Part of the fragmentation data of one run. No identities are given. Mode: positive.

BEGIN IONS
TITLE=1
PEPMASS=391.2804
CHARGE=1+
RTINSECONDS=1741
71.0738 8
113.0724 27
148.9605 88
166.9400 16
251.0242 4
260.9631 27
279.0650 100
373.2844 7
END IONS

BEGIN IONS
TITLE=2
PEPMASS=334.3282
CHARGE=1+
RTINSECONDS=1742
95.0845 18
109.0999 20
121.0997 7
123.1152 15
135.1156 8
137.1309 10
151.1468 6
163.1470 6
165.1614 5
170.1526 4
198.1825 5
238.2134 5
289.2878 4
299.2706 14
317.2803 100
END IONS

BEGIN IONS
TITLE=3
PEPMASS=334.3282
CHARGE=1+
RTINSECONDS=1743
163.0961 5
198.1288 6
219.2181 7
221.2071 5
224.2064 10
226.2138 6
233.1549 5
236.2154 5
238.1869 5
252.2960 10
264.2475 6
274.2988 5
276.0125 5
278.2286 5
288.2646 5
292.3013 7
299.2954 23
316.3138 18
317.3325 100
END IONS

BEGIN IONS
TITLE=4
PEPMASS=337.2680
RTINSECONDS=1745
133.0992 4
197.1028 4
203.1823 6
249.1938 8
253.1770 7
263.1821 4
277.1163 6
279.2308 11
284.3555 6
290.2805 6
295.2834 5
319.3321 100
320.2485 17
END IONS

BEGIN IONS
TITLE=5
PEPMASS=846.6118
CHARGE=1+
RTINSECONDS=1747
530.2485 7
564.3804 12
656.2559 6
661.7232 100
700.4496 5
759.6506 21
761.2612 10
762.0646 6
786.4222 7
787.6458 14
810.5573 4
828.5640 23
829.5178 11
846.6094 34
END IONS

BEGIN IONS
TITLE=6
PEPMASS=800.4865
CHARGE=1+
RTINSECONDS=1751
184.0198 100
398.2675 15
435.3401 17
462.3946 17
474.1978 18
548.0306 15
574.7068 16
593.6744 38
594.3575 15
615.5905 18
652.3780 22
673.7480 33
715.5251 28
739.3170 18
741.6361 21
742.5282 32
744.5942 14
756.9496 32
757.6860 29
764.3522 19
782.5011 52
783.7008 55
END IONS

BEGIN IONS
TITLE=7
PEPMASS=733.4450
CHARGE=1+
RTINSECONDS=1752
184.0916 35
547.2662 5
675.2883 5
698.5115 25
715.4192 12
716.4413 100
END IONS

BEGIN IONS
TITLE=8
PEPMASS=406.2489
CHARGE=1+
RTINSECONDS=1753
135.0466 8
169.0922 5
177.1697 5
195.1030 5
213.1559 7
226.2237 5
241.2541 5
280.1950 7
286.7123 10
291.2778 6
295.2818 5
332.2386 9
346.3311 16
348.1591 6
353.3430 12
364.2016 5
371.2803 8
387.4193 14
388.2888 82
389.3053 41
390.3359 100
391.3167 49
END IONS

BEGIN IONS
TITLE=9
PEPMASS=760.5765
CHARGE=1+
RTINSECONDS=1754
184.0103 100
505.1702 6
524.4284 8
525.3710 12
547.3852 4
575.4968 10
630.5917 6
631.3325 6
675.4066 5
697.5082 8
742.4612 11
743.5802 9
END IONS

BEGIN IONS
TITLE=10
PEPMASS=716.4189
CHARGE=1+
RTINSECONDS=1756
133.0844 7
135.0788 9
151.0733 24
184.0710 100
191.1405 58
207.1355 17
END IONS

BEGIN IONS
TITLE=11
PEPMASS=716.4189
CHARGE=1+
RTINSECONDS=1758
184.0726 8
191.1529 9
207.0569 52
285.2177 9
410.1541 100
503.3193 10
508.2887 18
548.1581 61
575.6724 5
604.4464 15
656.5919 6
660.3713 40
681.5863 5
698.6052 20
699.6044 15
END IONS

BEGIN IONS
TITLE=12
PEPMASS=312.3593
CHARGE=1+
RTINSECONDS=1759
110.9359 5
118.1135 11
152.1637 5
183.0529 32
214.1198 8
229.2423 8
234.1634 17
238.8982 5
247.0176 6
250.1231 5
253.2511 39
253.9194 9
267.1400 23
271.1519 5
277.1904 5
278.1844 6
281.0693 8
284.2905 43
294.2122 100
295.1792 99
END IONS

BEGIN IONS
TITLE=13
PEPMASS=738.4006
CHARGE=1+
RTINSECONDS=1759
184.0706 1
191.1406 2
213.1221 14
530.2540 1
548.2657 24
738.4002 100
END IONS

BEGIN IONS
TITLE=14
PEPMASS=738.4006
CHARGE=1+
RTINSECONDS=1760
213.1225 6
530.2858 5
532.3109 6
548.2324 100
549.2491 13
720.5474 7
END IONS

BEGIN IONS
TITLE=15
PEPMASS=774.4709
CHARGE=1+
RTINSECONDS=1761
183.9410 100
714.4728 7
716.6638 6
730.2758 7
731.4877 5
744.4027 7
750.8995 4
756.3361 16
END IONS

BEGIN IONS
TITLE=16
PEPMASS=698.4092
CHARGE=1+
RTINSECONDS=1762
135.0789 28
149.0943 17
163.1462 10
191.1406 100
311.2907 4
END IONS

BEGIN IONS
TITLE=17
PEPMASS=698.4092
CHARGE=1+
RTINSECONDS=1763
191.1363 5
452.2168 17
508.3517 30
586.2783 6
600.5369 4
642.3354 100
680.7468 5
681.4724 5
END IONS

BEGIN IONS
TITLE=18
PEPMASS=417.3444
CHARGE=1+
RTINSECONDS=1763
100.1110 6
122.0950 2
138.1261 22
140.1053 8
147.1150 2
159.1149 2
166.1574 2
175.1096 2
190.1566 9
196.1672 4
208.1671 5
218.1512 9
236.1622 2
252.1927 4
266.2079 4
317.2551 13
318.2396 4
320.2548 14
335.2654 11
361.1522 6
399.3318 6
417.3424 100
END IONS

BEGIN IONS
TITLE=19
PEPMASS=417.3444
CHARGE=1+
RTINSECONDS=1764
138.0768 21
166.1442 8
190.1613 8
196.1597 8
208.2538 6
218.1273 12
236.2204 7
252.1953 20
262.3017 8
266.2427 16
280.2841 11
292.2784 7
300.2296 9
302.2738 6
317.2374 51
318.2668 25
320.2184 37
335.3002 39
361.2361 9
381.2909 5
399.3389 100
400.1892 7
END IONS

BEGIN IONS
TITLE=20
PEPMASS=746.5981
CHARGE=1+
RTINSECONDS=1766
183.9738 100
605.5939 14
728.4929 6
729.4379 8
END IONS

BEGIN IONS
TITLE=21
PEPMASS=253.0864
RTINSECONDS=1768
95.0844 12
97.1001 5
98.9833 5
108.9253 44
109.1001 10
116.9666 36
123.1150 8
126.9357 13
132.9615 20
150.9542 13
168.9819 100
193.0000 17
195.0336 52
211.0276 13
211.1451 5
211.9112 5
217.1935 6
229.9207 80
235.1244 5
235.1639 7
235.2006 9
239.9164 28
END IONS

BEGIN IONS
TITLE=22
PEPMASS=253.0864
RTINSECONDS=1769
59.0866 32
150.9898 6
168.9880 4
175.0863 4
177.0198 7
193.0486 27
194.1344 4
194.9667 100
207.1567 12
210.9438 48
217.1922 13
235.1172 86
END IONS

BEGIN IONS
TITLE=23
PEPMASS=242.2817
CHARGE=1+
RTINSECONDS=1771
112.1117 11
141.0350 12
142.9945 13
154.0824 6
158.1375 5
172.1832 17
182.1822 32
183.0184 14
184.1393 10
189.1881 14
199.0880 6
200.1299 18
200.9163 6
207.1340 15
212.2226 6
224.2548 95
225.1934 100
226.0880 11
END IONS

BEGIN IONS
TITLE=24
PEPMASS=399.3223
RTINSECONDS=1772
193.0983 4
199.0969 12
205.1927 5
219.1506 6
255.1189 31
273.1415 8
287.2051 4
299.1195 100
301.2227 5
353.2905 47
355.3856 5
363.2849 4
381.2403 45
382.2888 4
399.3259 9
END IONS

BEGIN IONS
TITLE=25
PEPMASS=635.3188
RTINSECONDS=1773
163.1096 18
215.1402 11
219.1715 54
241.1919 15
271.2021 25
279.1111 17
335.1730 20
361.0921 13
417.1534 6
467.1324 30
523.1940 100
579.2559 90
635.3177 40
END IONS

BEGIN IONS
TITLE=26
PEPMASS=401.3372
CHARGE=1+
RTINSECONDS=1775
95.0845 6
175.1096 7
176.1129 5
283.2592 17
311.2905 16
312.2940 6
313.2974 4
361.9582 4
366.3185 8
384.3297 100
END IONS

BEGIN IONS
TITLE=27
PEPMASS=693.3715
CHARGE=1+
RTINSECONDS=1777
183.9878 100
185.0942 17
203.0681 10
283.2432 25
284.3075 9
327.7563 10
347.2745 9
425.4137 6
505.3664 20
530.8064 8
547.3992 6
578.4357 6
595.5392 12
599.1256 9
608.3450 17
619.5725 10
633.4153 40
635.3742 23
649.1260 6
657.3130 9
675.2799 61
676.3268 16
END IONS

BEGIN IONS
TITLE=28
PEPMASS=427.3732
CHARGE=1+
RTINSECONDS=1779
95.0846 5
101.0587 72
111.0428 100
129.0531 42
324.3218 4
END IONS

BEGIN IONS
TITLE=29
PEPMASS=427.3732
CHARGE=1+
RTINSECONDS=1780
128.9904 14
269.1150 100
287.1049 29
409.2875 6
END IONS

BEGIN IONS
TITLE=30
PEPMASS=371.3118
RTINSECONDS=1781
128.9677 20
146.9804 23
195.0346 7
241.0789 27
253.3145 4
259.1236 100
268.3125 5
328.9684 34
353.1416 18
354.2227 5
355.0274 29
END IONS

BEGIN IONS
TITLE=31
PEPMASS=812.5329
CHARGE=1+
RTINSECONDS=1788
207.8689 91
454.3152 11
530.3830 4
605.5168 85
627.5624 49
629.4872 6
645.6476 8
689.4818 8
707.4760 4
714.6630 47
723.1227 4
724.9702 8
725.6000 100
737.6781 4
752.4507 7
753.6456 23
754.5653 5
769.8989 7
794.4991 12
795.5695 4
END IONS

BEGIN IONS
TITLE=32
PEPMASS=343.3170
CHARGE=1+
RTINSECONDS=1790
94.9712 6
101.0670 15
111.1053 34
119.0085 14
181.2136 21
225.2210 13
231.1168 100
240.2063 34
243.0891 33
251.1989 37
253.0578 6
269.2704 20
283.2427 8
287.2103 8
297.2520 14
301.2397 11
307.2621 12
311.2524 13
315.1497 12
325.2924 67
326.3439 22
334.9261 6
END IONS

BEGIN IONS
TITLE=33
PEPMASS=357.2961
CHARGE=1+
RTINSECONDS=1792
113.1322 8
114.9929 36
133.0658 20
227.1120 24
245.1308 100
339.2180 21
END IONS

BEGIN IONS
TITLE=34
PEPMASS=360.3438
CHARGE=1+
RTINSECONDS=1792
91.0532 38
119.0842 80
128.9514 6
229.9208 8
240.2654 21
268.2966 78
269.9626 25
271.9610 13
318.8524 6
319.8544 13
320.8505 100
330.8456 22
END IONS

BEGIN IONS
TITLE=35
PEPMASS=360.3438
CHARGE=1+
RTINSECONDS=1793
240.2861 9
255.2323 4
300.3578 13
301.1362 4
304.3090 6
324.2620 5
330.8489 5
342.3090 34
343.3222 100
END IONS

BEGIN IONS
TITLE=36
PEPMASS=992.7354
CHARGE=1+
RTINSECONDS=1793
97.1000 7
111.1154 10
117.0895 20
131.0686 7
133.0843 100
164.0681 4
177.1101 22
184.8284 4
232.9638 4
233.8620 5
282.8256 4
287.1081 5
291.8166 4
302.3569 5
398.9699 4
466.6644 4
555.2637 5
718.9692 4
END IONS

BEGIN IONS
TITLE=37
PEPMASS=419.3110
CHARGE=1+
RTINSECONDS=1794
91.0530 9
106.1058 5
109.1003 8
117.0685 61
123.1327 5
141.9530 5
149.0216 100
158.9307 7
164.9170 9
216.1702 5
289.7739 5
401.6781 7
402.7991 5
END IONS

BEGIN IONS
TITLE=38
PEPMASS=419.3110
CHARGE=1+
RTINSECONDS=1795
85.0875 9
127.1344 61
148.9899 15
221.0112 17
265.2723 14
273.9628 4
275.1009 100
293.1912 51
297.2839 13
359.2578 6
401.3244 46
402.3138 11
END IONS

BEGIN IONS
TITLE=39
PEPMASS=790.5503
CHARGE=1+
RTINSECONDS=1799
605.6475 100
692.4586 4
731.6372 7
747.2545 7
772.5588 23
END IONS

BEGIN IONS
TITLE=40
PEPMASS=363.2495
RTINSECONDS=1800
99.1355 25
148.9237 22
247.0601 100
265.1016 19
303.1332 7
345.3118 24
346.2693 6
363.2531 19
END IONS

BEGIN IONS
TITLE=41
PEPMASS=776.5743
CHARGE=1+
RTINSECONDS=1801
184.0570 27
428.5230 5
460.4557 4
494.3574 5
522.4623 12
591.6510 100
604.5856 5
629.3837 7
654.7531 8
658.5879 7
694.3840 5
718.3595 5
741.7861 5
758.5015 19
759.6317 21
760.3092 7
END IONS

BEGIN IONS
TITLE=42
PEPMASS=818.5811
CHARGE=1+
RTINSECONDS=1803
184.1464 13
402.2227 8
482.4641 17
519.2578 7
605.3571 6
613.4341 6
633.6212 96
648.0007 5
656.7737 5
677.6028 8
730.9482 10
731.5697 32
733.3571 9
734.0885 12
774.2792 10
775.0979 10
775.7748 13
782.7913 10
796.3114 10
798.5934 6
800.5981 100
801.7096 11
END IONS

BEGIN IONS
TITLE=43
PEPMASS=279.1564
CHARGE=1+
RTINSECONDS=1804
148.9958 21
151.0755 7
158.9968 4
165.1976 5
167.0267 17
177.0373 5
203.8810 10
205.0519 100
219.2705 5
233.2114 4
261.2320 53
END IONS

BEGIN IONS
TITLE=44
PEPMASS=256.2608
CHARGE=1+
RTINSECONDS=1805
115.1497 5
121.1187 7
127.1678 6
134.1125 4
156.1094 6
198.8824 5
200.2339 14
209.1562 5
210.1897 7
214.8983 12
238.1637 100
239.1989 36
END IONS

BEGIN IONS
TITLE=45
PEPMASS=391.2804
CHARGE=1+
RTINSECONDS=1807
113.0890 26
148.9757 80
166.9732 16
261.0321 25
279.1159 100
373.2572 5
END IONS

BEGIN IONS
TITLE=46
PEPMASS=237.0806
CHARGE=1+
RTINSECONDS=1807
116.9667 79
134.9770 10
195.0337 100
237.0804 7
END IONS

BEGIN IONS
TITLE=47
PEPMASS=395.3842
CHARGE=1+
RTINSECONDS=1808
95.0845 40
97.1002 49
109.1000 100
111.1156 59
121.1000 7
123.1155 75
125.1310 27
127.1103 19
135.1150 8
137.1309 47
139.1464 5
149.1306 25
151.1463 57
163.1461 9
165.1619 24
177.1613 9
179.1773 9
191.1771 20
193.1925 11
233.2237 8
235.2392 5
395.3818 9
END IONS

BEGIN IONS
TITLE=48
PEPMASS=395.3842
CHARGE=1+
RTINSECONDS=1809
95.0577 25
97.0663 17
109.0534 71
111.0730 32
123.0372 53
125.0605 35
137.0436 40
139.1444 21
151.0362 75
165.0795 68
179.0698 39
191.1292 33
193.1044 57
207.2563 32
221.2598 16
233.1157 48
235.2670 32
333.3464 19
335.3389 25
351.2547 23
359.3731 91
377.3031 100
END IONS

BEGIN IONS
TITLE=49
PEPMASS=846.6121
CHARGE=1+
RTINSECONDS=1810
562.2234 9
564.2579 10
580.3506 5
661.6168 100
745.4960 5
759.5603 9
787.6929 7
796.4919 5
803.2096 7
828.5587 22
829.4966 4
END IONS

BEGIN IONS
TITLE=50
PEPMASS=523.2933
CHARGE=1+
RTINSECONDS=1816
117.0138 10
193.1159 11
221.1609 10
309.1651 8
325.1765 40
401.2080 100
505.3548 7
END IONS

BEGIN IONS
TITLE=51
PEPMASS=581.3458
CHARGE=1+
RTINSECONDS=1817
147.1155 4
184.0707 22
239.0443 7
337.0191 31
393.0810 46
469.1092 19
525.1725 100
END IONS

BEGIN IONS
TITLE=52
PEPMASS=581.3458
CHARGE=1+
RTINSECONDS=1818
184.0952 5
469.0325 7
521.3197 14
523.1801 7
525.1810 100
526.2776 20
545.4583 5
562.7801 9
563.5589 23
564.3724 11
572.4078 6
END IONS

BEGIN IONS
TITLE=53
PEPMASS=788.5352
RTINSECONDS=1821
184.0031 47
477.4529 7
482.5825 7
504.4185 10
569.9404 13
603.5216 100
616.6828 9
640.3287 7
647.5123 7
668.6833 6
683.2140 9
685.1929 9
701.3495 19
721.8302 13
728.4695 18
731.6792 7
744.2034 14
752.4818 18
761.3864 7
770.5575 50
771.4528 15
780.2567 11
END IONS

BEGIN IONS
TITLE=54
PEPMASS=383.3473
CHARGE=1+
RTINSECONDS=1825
109.0842 85
127.1446 48
309.3106 4
323.2539 6
327.2784 6
365.3491 100
366.3935 5
END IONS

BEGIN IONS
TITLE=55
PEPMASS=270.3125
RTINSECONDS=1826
158.1521 2
179.0333 2
181.0312 2
211.9100 3
229.9209 31
239.9162 9
270.3123 100
END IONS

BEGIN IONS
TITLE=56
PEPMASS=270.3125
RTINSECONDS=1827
123.0985 8
150.1723 4
168.0875 8
184.8428 7
188.2218 5
206.9784 13
209.9494 12
211.1314 12
212.0589 4
226.0395 8
228.1205 23
229.1699 4
234.2206 13
235.2917 9
238.1252 8
242.2056 8
252.1982 100
253.2122 62
END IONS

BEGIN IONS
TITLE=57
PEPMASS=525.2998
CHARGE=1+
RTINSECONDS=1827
91.0532 18
92.0567 6
104.1059 14
117.0686 100
118.0719 52
119.0749 7
141.0684 6
184.0710 22
185.0749 4
227.0446 4
239.0437 16
413.0512 6
469.1122 28
END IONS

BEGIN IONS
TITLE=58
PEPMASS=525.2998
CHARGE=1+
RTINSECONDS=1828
116.9986 9
118.0533 8
194.0462 6
221.1370 5
222.1452 9
310.1918 4
311.1836 6
325.1580 11
326.1585 36
327.2552 24
401.1998 14
402.2177 60
403.1864 100
447.3850 6
465.3115 5
469.1773 8
507.2331 12
508.4583 4
516.6999 5
END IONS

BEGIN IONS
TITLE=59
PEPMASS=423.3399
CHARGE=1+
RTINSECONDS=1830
205.1666 6
227.1469 7
281.2079 12
303.1527 9
321.2994 6
327.1657 6
337.2808 5
341.1962 5
350.0004 6
363.0465 26
364.0034 7
365.1003 8
367.3759 8
376.9053 7
379.3770 5
387.3018 13
388.3443 7
395.4343 5
405.2651 100
406.1075 26
414.7312 42
415.3645 10
END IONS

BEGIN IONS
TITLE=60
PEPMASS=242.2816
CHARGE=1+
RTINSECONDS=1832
71.0110 5
97.9058 4
123.9988 8
145.0949 7
156.1563 4
159.1901 8
181.1614 12
182.1452 21
197.1364 5
200.0370 14
206.2202 28
207.1981 11
215.1514 13
224.1554 100
225.1741 92
225.9742 6
END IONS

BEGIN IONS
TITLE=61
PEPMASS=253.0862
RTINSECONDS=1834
95.0845 11
108.9254 48
109.0999 9
116.9668 34
123.1156 7
126.9358 9
132.9615 21
150.9542 10
168.9821 100
193.0001 19
195.0338 36
196.1678 5
211.0288 14
211.9104 4
217.1931 4
229.9208 55
235.1649 6
235.2008 6
239.9163 20
END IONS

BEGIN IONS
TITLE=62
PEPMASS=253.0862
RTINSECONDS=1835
59.0542 24
151.0844 5
169.1130 10
174.9844 4
176.9553 6
193.0244 43
195.1188 87
197.1660 7
207.1962 11
210.9827 88
235.1846 100
236.2146 9
END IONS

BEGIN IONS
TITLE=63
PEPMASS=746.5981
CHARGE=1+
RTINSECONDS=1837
183.9750 100
547.3261 8
561.5693 6
605.4939 27
686.4015 4
728.4175 16
729.4016 18
END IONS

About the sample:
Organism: Homo sapiens
MS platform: LTQ Orbitrap Velos
Sample: method: lipidomics LC-MS/MS, positive mode, C18 column, LTQ Orbitrap Velos; extract: MPLEx chloroform/methanol, organic phase (lipids); time: 24 h; material: cultured lung cells, lipid extract; strain: Calu-3; treatment: pandemic H1N1 influenza virus (Cal04)
Dataset: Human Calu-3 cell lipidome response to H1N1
